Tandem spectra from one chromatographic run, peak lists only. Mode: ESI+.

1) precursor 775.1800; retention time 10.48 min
m/z, height
123.039, 12
137.055, 10
157.120, 9
197.077, 14
329.153, 9
772.504, 11
772.758, 20
773.006, 17
773.258, 12
775.179, 1000

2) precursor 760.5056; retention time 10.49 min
m/z, height
99.080, 11
123.039, 17
137.055, 12
181.082, 11
195.097, 8
197.076, 15
255.115, 14
329.155, 11
758.988, 9
760.503, 1000

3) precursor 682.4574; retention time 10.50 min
m/z, height
123.040, 23
197.077, 14
409.261, 19
447.286, 20
621.412, 12
678.939, 24
679.192, 12
679.442, 14
680.950, 83
682.456, 1000

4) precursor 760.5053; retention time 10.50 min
m/z, height
117.089, 10
123.040, 16
137.056, 11
197.077, 9
255.118, 13
389.245, 8
490.305, 9
496.316, 8
758.983, 8
760.505, 1000

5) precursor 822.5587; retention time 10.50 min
m/z, height
467.301, 26
496.322, 24
525.348, 27
554.368, 21
818.869, 36
819.203, 57
819.537, 47
819.875, 21
820.289, 21
822.558, 1000

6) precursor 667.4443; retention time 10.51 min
m/z, height
123.040, 54
175.131, 29
181.082, 27
197.077, 24
389.246, 25
409.263, 36
447.286, 44
505.328, 25
621.410, 25
667.444, 1000

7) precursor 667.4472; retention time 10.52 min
m/z, height
123.040, 25
181.081, 21
197.076, 21
389.247, 21
438.282, 24
447.286, 30
467.300, 21
505.329, 24
563.371, 21
667.445, 1000

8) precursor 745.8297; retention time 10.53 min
m/z, height
99.079, 9
123.041, 18
137.056, 13
175.130, 11
195.098, 9
197.077, 9
255.119, 11
387.194, 10
743.602, 11
745.828, 1000

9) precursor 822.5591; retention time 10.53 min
m/z, height
409.261, 22
438.284, 24
467.302, 26
496.324, 24
496.825, 20
525.346, 25
554.367, 20
819.202, 23
819.541, 23
822.557, 1000

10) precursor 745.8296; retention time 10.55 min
m/z, height
117.089, 12
123.040, 12
175.131, 9
197.076, 9
255.117, 11
329.154, 9
447.286, 12
467.303, 9
468.295, 10
745.828, 1000

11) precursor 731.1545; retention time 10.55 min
m/z, height
123.040, 26
195.096, 14
329.155, 15
728.478, 67
728.731, 126
728.983, 113
729.233, 66
729.481, 37
729.607, 14
731.153, 1000

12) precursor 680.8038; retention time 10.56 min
m/z, height
123.041, 829
181.081, 507
197.076, 488
209.077, 488
389.250, 424
438.279, 447
447.284, 408
467.303, 504
678.686, 1000
678.937, 579

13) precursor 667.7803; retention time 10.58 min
m/z, height
380.240, 14
389.246, 15
409.261, 13
438.284, 16
447.289, 20
467.303, 17
505.328, 12
563.370, 13
621.410, 17
667.780, 1000

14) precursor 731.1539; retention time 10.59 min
m/z, height
117.089, 11
175.131, 9
329.154, 9
505.329, 9
728.478, 45
728.729, 90
728.980, 62
729.232, 45
729.483, 23
731.153, 1000

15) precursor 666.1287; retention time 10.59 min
m/z, height
123.040, 638
380.245, 654
389.247, 809
409.261, 763
438.285, 976
447.290, 1000
496.323, 602
505.330, 679
563.369, 700
621.411, 809

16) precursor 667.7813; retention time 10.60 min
m/z, height
380.243, 11
389.247, 16
409.262, 15
438.283, 18
447.289, 20
467.303, 13
496.325, 13
505.329, 13
621.410, 14
667.780, 1000

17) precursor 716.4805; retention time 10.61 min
m/z, height
117.090, 18
123.039, 26
175.132, 16
255.120, 13
329.154, 17
447.287, 16
667.443, 12
667.784, 16
714.960, 28
716.478, 1000

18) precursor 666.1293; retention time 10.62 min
m/z, height
197.076, 514
380.243, 482
389.247, 638
409.265, 694
438.284, 1000
447.287, 688
467.304, 755
505.329, 819
563.374, 486
621.409, 585

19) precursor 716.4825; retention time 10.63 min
m/z, height
117.090, 13
123.040, 17
175.132, 11
329.155, 11
419.261, 11
453.290, 12
505.334, 11
713.601, 13
714.960, 18
716.481, 1000

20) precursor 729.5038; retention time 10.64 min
m/z, height
123.040, 1000
137.056, 704
197.076, 689
329.158, 702
389.249, 654
438.283, 904
475.303, 720
505.332, 761
726.477, 792
727.613, 823

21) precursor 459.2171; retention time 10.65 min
m/z, height
123.040, 1000
137.056, 409
165.053, 281
181.082, 468
183.062, 380
195.099, 299
197.076, 576
255.117, 669
269.135, 259
457.342, 291

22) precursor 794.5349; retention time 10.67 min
m/z, height
123.041, 12
137.057, 11
197.077, 9
237.111, 11
255.119, 8
389.244, 7
447.293, 8
512.329, 7
737.503, 7
794.533, 1000

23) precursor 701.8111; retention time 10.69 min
m/z, height
117.091, 17
123.042, 26
137.059, 21
181.084, 21
197.079, 18
255.122, 19
329.156, 22
699.598, 17
699.618, 19
701.810, 1000

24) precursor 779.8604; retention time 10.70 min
m/z, height
117.090, 11
123.041, 12
197.081, 9
776.017, 15
776.266, 23
776.522, 40
776.770, 25
777.020, 20
777.275, 10
779.860, 1000

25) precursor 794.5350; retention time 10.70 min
m/z, height
99.081, 8
117.092, 10
123.042, 11
137.057, 8
157.122, 8
175.132, 8
255.119, 8
438.289, 8
447.292, 10
794.535, 1000

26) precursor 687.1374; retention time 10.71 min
m/z, height
123.042, 36
137.057, 28
181.084, 27
197.077, 21
255.120, 20
329.155, 33
447.291, 25
685.438, 30
685.578, 22
687.136, 1000

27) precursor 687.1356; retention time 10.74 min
m/z, height
123.041, 18
329.155, 17
380.246, 17
409.265, 17
438.290, 17
447.296, 24
467.310, 16
505.335, 15
679.460, 16
687.135, 1000

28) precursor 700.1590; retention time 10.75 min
m/z, height
123.042, 1000
137.057, 569
197.079, 557
255.120, 825
329.158, 548
351.221, 587
438.286, 589
467.306, 594
697.643, 856
698.642, 631

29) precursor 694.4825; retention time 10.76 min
m/z, height
123.041, 838
197.080, 694
329.158, 717
389.252, 665
409.266, 756
431.278, 923
433.278, 672
438.289, 797
489.320, 828
692.953, 1000

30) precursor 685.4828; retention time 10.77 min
m/z, height
380.246, 577
409.266, 613
438.286, 789
447.292, 663
467.306, 640
563.375, 555
679.462, 612
682.199, 699
682.450, 1000
682.701, 579

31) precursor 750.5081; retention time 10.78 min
m/z, height
117.090, 11
123.042, 15
197.077, 10
329.157, 14
387.195, 11
446.286, 10
475.303, 9
701.808, 13
702.140, 10
750.508, 1000

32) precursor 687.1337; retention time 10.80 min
m/z, height
380.243, 12
389.250, 13
409.265, 19
438.285, 15
447.290, 15
467.306, 16
496.327, 14
621.415, 17
679.459, 15
687.133, 1000

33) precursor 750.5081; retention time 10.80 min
m/z, height
123.042, 12
181.083, 8
197.077, 11
389.255, 8
446.281, 12
475.304, 8
504.327, 8
679.458, 8
701.806, 7
750.507, 1000

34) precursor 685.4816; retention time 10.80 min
m/z, height
409.263, 904
438.285, 1000
447.290, 881
467.308, 989
496.328, 726
505.332, 705
525.348, 791
563.375, 706
621.416, 810
679.460, 975

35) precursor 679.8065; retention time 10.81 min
m/z, height
380.245, 702
389.249, 738
409.266, 1000
438.289, 855
447.292, 730
467.306, 881
467.811, 478
496.330, 711
525.351, 481
554.369, 453

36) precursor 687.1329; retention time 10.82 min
m/z, height
389.251, 14
409.267, 13
438.285, 17
447.291, 15
467.307, 12
496.327, 13
679.457, 13
684.709, 15
685.451, 14
687.133, 1000

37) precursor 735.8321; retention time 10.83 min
m/z, height
123.040, 18
195.097, 12
209.077, 11
255.122, 10
329.156, 12
438.283, 10
686.797, 18
687.131, 21
687.468, 15
735.830, 1000

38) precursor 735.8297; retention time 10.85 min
m/z, height
123.041, 13
137.057, 11
181.083, 10
197.079, 10
255.119, 9
453.289, 10
686.798, 11
687.131, 15
687.466, 11
735.830, 1000

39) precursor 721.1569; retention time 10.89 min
m/z, height
123.041, 27
717.480, 37
717.732, 61
717.978, 87
718.232, 47
718.474, 43
718.721, 71
718.976, 37
719.225, 26
721.155, 1000

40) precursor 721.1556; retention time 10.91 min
m/z, height
123.042, 24
403.191, 13
717.479, 25
717.729, 50
717.979, 51
718.230, 43
718.476, 29
718.720, 31
718.973, 26
721.155, 1000

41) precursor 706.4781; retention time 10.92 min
m/z, height
123.040, 28
181.082, 25
195.099, 20
197.078, 21
255.118, 20
329.157, 37
385.183, 19
467.308, 17
496.325, 17
706.478, 1000

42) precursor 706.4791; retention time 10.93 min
m/z, height
123.040, 24
197.077, 26
255.120, 19
329.155, 27
409.263, 19
438.284, 20
496.326, 18
505.330, 17
525.347, 17
706.479, 1000

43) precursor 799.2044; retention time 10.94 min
m/z, height
123.041, 24
137.055, 9
175.132, 9
195.099, 9
209.080, 10
251.124, 8
255.121, 11
490.312, 8
496.323, 10
799.203, 1000

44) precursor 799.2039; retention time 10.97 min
m/z, height
123.041, 13
181.082, 11
197.077, 13
209.077, 9
211.094, 9
255.119, 9
403.198, 9
461.291, 9
737.493, 7
799.204, 1000

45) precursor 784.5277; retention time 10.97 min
m/z, height
123.042, 17
137.056, 14
209.078, 9
211.095, 9
255.119, 12
410.252, 8
447.292, 9
467.303, 9
781.381, 8
784.528, 1000

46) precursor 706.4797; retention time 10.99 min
m/z, height
389.249, 13
409.266, 16
438.286, 17
447.292, 17
467.306, 17
496.324, 13
505.334, 13
525.349, 10
679.462, 17
706.480, 1000

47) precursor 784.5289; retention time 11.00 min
m/z, height
99.080, 9
117.090, 9
122.096, 11
123.040, 12
137.056, 9
175.132, 8
181.081, 9
237.109, 11
497.318, 8
784.528, 1000

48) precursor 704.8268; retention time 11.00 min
m/z, height
380.244, 635
389.251, 663
409.264, 688
438.285, 1000
447.292, 897
467.305, 993
496.328, 654
505.333, 702
525.346, 675
679.460, 811

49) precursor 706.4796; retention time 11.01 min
m/z, height
380.245, 12
389.251, 11
409.265, 16
438.286, 17
447.290, 13
467.307, 14
496.330, 13
525.346, 10
679.458, 10
706.479, 1000

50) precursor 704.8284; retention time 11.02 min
m/z, height
117.091, 640
123.040, 684
389.250, 684
409.264, 1000
438.286, 915
447.291, 676
467.309, 929
467.807, 646
496.328, 797
679.454, 771

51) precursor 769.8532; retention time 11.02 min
m/z, height
117.091, 11
123.041, 16
197.078, 13
475.303, 10
505.336, 10
721.154, 19
721.492, 11
766.009, 10
766.746, 11
769.852, 1000

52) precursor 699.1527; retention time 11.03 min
m/z, height
409.264, 524
438.286, 549
447.291, 456
467.306, 637
496.329, 525
695.714, 922
695.969, 1000
696.217, 686
696.466, 605
696.711, 494

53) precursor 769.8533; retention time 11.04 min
m/z, height
123.041, 14
181.082, 8
197.078, 11
409.269, 8
446.285, 8
496.829, 8
504.329, 9
721.153, 11
766.503, 8
769.852, 1000

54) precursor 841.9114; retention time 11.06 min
m/z, height
380.242, 17
467.307, 20
467.806, 19
496.326, 20
554.367, 23
583.387, 17
784.194, 23
784.527, 31
784.865, 18
841.909, 1000

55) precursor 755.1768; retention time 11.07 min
m/z, height
123.041, 21
137.056, 13
209.078, 14
329.156, 11
482.311, 10
706.146, 23
706.482, 34
706.812, 22
707.145, 13
755.178, 1000

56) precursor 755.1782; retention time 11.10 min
m/z, height
123.040, 13
197.078, 10
329.154, 11
424.269, 10
482.822, 9
511.333, 11
706.146, 12
706.482, 17
706.818, 15
755.178, 1000

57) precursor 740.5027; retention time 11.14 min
m/z, height
123.042, 33
137.056, 17
181.083, 16
195.098, 18
197.079, 18
237.109, 20
255.119, 16
329.155, 16
467.310, 18
740.503, 1000

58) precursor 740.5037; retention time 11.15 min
m/z, height
123.040, 18
137.057, 15
181.084, 17
197.079, 12
237.110, 16
255.121, 15
267.118, 12
329.156, 14
409.264, 11
740.502, 1000

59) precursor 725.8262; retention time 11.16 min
m/z, height
123.041, 29
255.121, 21
329.156, 24
467.307, 22
685.433, 79
686.436, 39
722.224, 35
722.475, 36
722.723, 25
725.828, 1000

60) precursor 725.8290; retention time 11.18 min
m/z, height
123.041, 18
255.119, 16
380.245, 20
438.287, 16
467.308, 17
685.431, 45
686.440, 19
722.227, 24
722.480, 18
725.828, 1000

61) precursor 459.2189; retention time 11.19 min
m/z, height
123.041, 1000
137.056, 254
181.082, 498
183.062, 320
195.100, 286
197.078, 475
237.110, 307
255.119, 466
269.135, 237
457.346, 240

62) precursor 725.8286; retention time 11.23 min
m/z, height
123.042, 11
409.267, 13
438.287, 16
447.289, 11
496.328, 13
505.334, 11
525.350, 10
685.432, 22
686.439, 11
725.828, 1000

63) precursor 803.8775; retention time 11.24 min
m/z, height
123.041, 13
181.082, 16
197.078, 11
209.078, 12
497.315, 10
801.530, 19
801.783, 42
802.034, 37
802.288, 25
803.876, 1000

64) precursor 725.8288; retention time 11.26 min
m/z, height
117.091, 11
380.246, 11
409.265, 14
438.286, 18
447.291, 14
467.307, 15
496.329, 12
679.460, 10
685.436, 15
725.829, 1000

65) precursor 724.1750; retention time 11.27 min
m/z, height
409.266, 359
438.287, 402
467.308, 410
496.328, 340
685.432, 394
720.985, 655
721.234, 1000
721.485, 925
721.736, 647
721.983, 349

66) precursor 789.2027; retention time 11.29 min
m/z, height
123.041, 15
137.057, 14
195.099, 11
197.077, 19
211.094, 11
427.228, 10
475.303, 11
740.509, 11
740.840, 10
789.201, 1000

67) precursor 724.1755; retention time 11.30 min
m/z, height
438.285, 291
447.290, 251
467.308, 324
496.329, 274
685.431, 416
720.981, 689
721.234, 1000
721.488, 936
721.736, 681
721.984, 344

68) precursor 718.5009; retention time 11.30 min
m/z, height
123.041, 447
380.244, 562
389.253, 493
409.265, 711
409.767, 433
438.287, 1000
467.308, 826
496.329, 830
505.329, 438
525.350, 557

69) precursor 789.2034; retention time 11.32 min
m/z, height
123.041, 23
137.057, 11
195.099, 14
197.077, 12
209.077, 9
211.095, 10
255.119, 15
417.261, 13
438.286, 12
789.202, 1000

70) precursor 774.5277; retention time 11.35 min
m/z, height
123.040, 22
137.056, 12
197.078, 18
209.078, 13
329.159, 12
725.493, 22
725.829, 23
726.168, 21
726.497, 13
774.526, 1000

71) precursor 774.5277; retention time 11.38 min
m/z, height
123.041, 16
137.056, 10
181.084, 11
197.077, 15
267.119, 11
725.496, 11
725.833, 21
726.169, 14
771.372, 10
774.527, 1000

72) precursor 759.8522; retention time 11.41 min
m/z, height
123.041, 30
137.057, 25
197.077, 22
209.077, 19
255.120, 27
757.391, 19
757.510, 26
757.759, 23
758.008, 35
759.852, 1000

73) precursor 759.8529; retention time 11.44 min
m/z, height
123.042, 14
197.077, 13
209.078, 21
255.120, 17
329.157, 22
757.511, 20
757.758, 24
758.006, 29
758.257, 18
759.852, 1000

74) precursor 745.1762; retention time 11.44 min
m/z, height
123.041, 33
255.121, 27
329.156, 17
385.181, 17
409.267, 26
438.289, 19
742.997, 32
743.245, 51
743.496, 37
745.176, 1000

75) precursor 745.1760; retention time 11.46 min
m/z, height
123.042, 14
197.080, 14
255.121, 13
467.307, 18
496.331, 13
505.334, 13
742.999, 18
743.252, 27
743.502, 24
745.177, 1000

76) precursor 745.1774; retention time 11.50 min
m/z, height
123.042, 11
181.083, 11
195.099, 11
409.269, 14
438.286, 15
467.309, 16
496.328, 13
525.352, 12
743.503, 11
745.177, 1000

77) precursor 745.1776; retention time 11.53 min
m/z, height
123.041, 14
389.249, 11
409.267, 14
438.289, 17
467.308, 19
496.329, 15
679.464, 12
737.502, 11
743.502, 13
745.178, 1000

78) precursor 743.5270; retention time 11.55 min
m/z, height
123.042, 800
137.057, 522
409.267, 987
438.286, 828
447.292, 559
467.310, 1000
554.371, 548
621.415, 536
737.503, 713
740.239, 605

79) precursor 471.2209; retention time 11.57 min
m/z, height
123.042, 1000
137.057, 261
181.083, 542
183.063, 245
193.082, 308
195.098, 293
197.077, 344
209.078, 713
223.094, 424
469.239, 270

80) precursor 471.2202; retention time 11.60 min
m/z, height
123.042, 1000
181.083, 280
193.083, 350
197.077, 309
207.100, 254
209.080, 726
237.110, 242
251.125, 220
255.119, 284
267.121, 316

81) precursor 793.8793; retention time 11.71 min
m/z, height
123.042, 36
137.057, 26
195.101, 33
197.079, 47
329.163, 24
790.786, 30
791.036, 43
791.282, 25
791.533, 24
793.880, 1000

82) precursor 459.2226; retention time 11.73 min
m/z, height
123.042, 1000
137.058, 464
181.085, 345
183.064, 341
195.100, 311
197.078, 473
211.094, 265
255.122, 567
269.137, 297
457.348, 254

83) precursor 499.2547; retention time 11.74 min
m/z, height
123.042, 1000
137.058, 332
181.084, 690
193.085, 378
195.099, 425
197.080, 481
209.079, 452
237.110, 562
255.123, 616
499.256, 295

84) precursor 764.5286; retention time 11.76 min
m/z, height
123.043, 16
197.080, 15
237.112, 11
329.157, 13
403.200, 12
409.267, 16
438.293, 16
467.309, 12
496.333, 14
764.528, 1000

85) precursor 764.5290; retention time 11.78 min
m/z, height
137.057, 13
197.081, 11
211.095, 11
329.158, 11
409.267, 12
438.290, 12
467.310, 15
496.330, 13
525.355, 13
764.528, 1000

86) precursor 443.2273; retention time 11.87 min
m/z, height
123.042, 1000
137.058, 431
181.085, 561
195.101, 391
197.079, 453
237.111, 392
237.148, 341
251.127, 419
255.121, 548
443.230, 379

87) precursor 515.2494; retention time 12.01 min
m/z, height
123.042, 1000
137.058, 420
181.084, 531
195.099, 330
197.079, 394
209.080, 439
211.095, 253
237.112, 348
255.121, 479
295.154, 263

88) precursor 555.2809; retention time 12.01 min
m/z, height
123.042, 1000
137.058, 322
181.085, 489
195.100, 372
197.080, 480
237.110, 499
251.125, 271
253.107, 290
255.121, 359
555.283, 272

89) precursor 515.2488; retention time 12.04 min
m/z, height
123.042, 1000
137.057, 471
181.084, 558
193.083, 310
195.100, 522
197.079, 484
209.081, 475
237.111, 390
255.121, 412
267.121, 311

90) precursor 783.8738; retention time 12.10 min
m/z, height
123.042, 36
137.058, 24
181.083, 21
197.077, 18
209.079, 23
237.111, 16
255.118, 17
438.291, 19
781.705, 17
783.873, 1000

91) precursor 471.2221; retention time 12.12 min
m/z, height
123.042, 1000
137.058, 294
181.084, 676
193.083, 410
197.082, 336
209.079, 811
223.096, 326
237.110, 298
255.120, 285
469.238, 340

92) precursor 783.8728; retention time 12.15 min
m/z, height
123.042, 28
137.056, 28
181.082, 22
195.099, 23
197.078, 23
209.080, 18
237.110, 29
255.120, 27
781.383, 19
783.873, 1000

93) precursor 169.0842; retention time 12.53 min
m/z, height
72.938, 60
84.959, 1000
96.937, 68
102.971, 152
109.063, 91
114.951, 49
123.078, 185

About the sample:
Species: Mus musculus
Acquired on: maXis
Preparation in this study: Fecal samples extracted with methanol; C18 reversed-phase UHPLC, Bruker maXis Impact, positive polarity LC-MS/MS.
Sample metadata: extract: methanol; method: C18 RP-UHPLC, positive mode, maXis Impact; material: feces
Data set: SEED Mouse Fecal
Tags: mouse, fecal, SEED
